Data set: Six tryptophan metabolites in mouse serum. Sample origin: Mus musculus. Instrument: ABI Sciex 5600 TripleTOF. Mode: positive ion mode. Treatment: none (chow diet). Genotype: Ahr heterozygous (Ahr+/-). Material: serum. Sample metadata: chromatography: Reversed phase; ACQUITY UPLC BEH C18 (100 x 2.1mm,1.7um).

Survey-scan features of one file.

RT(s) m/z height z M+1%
233 255.0597 4.4e2 - -
233 113.1065 2.2e2 - -
233 341.0969 2.0e2 - -
233 119.0852 1.9e2 - -
233 82.9962 1.9e2 - -
236 318.1641 3.0e2 - -
236 131.9291 1.5e2 - -
236 337.1376 1.5e2 - -
238 304.1495 7.8e2 - -
238 271.1153 5.0e2 - -
238 308.0917 1.7e2 - -
238 159.9631 1.5e2 - -
238 115.9635 1.3e2 - -
238 177.9477 1.1e2 - -
238 182.9611 8.9e1 - -
238 133.9275 8.7e1 - -
238 80.0494 4.3e1 - -
241 136.0751 2.5e2 - -
241 309.2046 1.1e2 - -
241 142.9377 8.2e1 - -
244 97.9677 1.6e2 - -
244 154.9661 5.8e1 - -
246 275.1104 1.1e3 - -
246 284.2067 9.3e2 - -
246 197.1285 8.2e2 - -
246 199.0958 7.8e2 - -
246 55.0075 1.7e2 - -
246 163.0759 1.7e2 - -
246 297.0922 1.5e2 - -
246 98.9838 5.7e1 - -
246 233.9819 5.6e1 - -
249 156.1012 1.1e2 - -
249 195.9124 1.0e2 - -
249 185.0803 7.6e1 - -
249 361.2324 6.5e1 - -
249 202.9505 4.1e1 - -
251 157.0834 6.6e2 - -
251 289.1210 1.8e2 - -
251 416.2167 1.4e2 - -
251 234.9476 1.2e2 - -
251 98.9610 5.3e1 - -
254 196.0846 1.0e3 - -
257 141.0906 1.1e3 - -
257 245.0991 9.7e2 - -
257 347.0385 7.5e2 - -
257 249.0715 6.2e2 - -
257 283.1262 5.8e2 - -
257 140.0678 5.7e2 - -
257 190.0502 5.2e2 - -
257 257.1459 1.3e2 - -
257 125.0599 1.2e2 - -
257 359.2014 6.9e1 - -
259 413.2665 2.2e2 - -
259 71.9287 1.7e2 - -
259 371.3181 1.5e2 - -
259 313.1458 1.3e2 - -
259 371.0983 1.2e2 - -
259 210.9242 1.1e2 - -
259 60.0441 7.3e1 - -
259 131.9681 7.1e1 - -
262 114.0911 4.7e2 - -
262 127.0749 2.6e2 - -
262 279.0928 1.8e2 - -
262 77.3431 6.0e1 - -
264 215.0867 2.9e2 - -
267 201.1092 4.8e2 - -
267 182.0792 4.1e2 - -
267 358.2007 2.0e2 - -
267 291.1404 1.8e2 - -
267 185.0799 1.5e2 - -
267 384.3100 1.1e2 - -
267 436.3435 1.0e2 - -
269 122.9635 3.6e2 - -
269 193.9199 1.8e2 - -
269 253.9802 1.7e2 - -
269 234.9469 1.5e2 - -
269 386.1514 1.4e2 - -
269 265.1109 1.3e2 - -
269 154.9659 1.0e2 - -
269 142.9375 8.6e1 - -
269 120.0794 6.9e1 - -
272 211.0943 7.0e2 - -
272 287.1610 4.7e2 - -
272 153.0911 4.5e2 - -
272 385.6097 7.4e1 - -
275 186.9559 1.2e2 - -
275 55.9339 1.0e2 - -
275 406.1634 1.0e2 - -
275 270.8885 9.5e1 - -
275 129.0528 4.7e1 - -
277 102.0902 4.9e1 - -
280 68.9932 1.5e2 - -
280 98.9606 6.4e1 - -
282 445.1211 4.0e1 - -
282 115.9634 3.7e1 - -
285 235.1668 7.1e1 - -
285 310.1147 4.6e1 - -
288 377.1450 8.5e2 - -
288 125.0589 6.2e2 - -
288 182.0803 2.7e2 - -
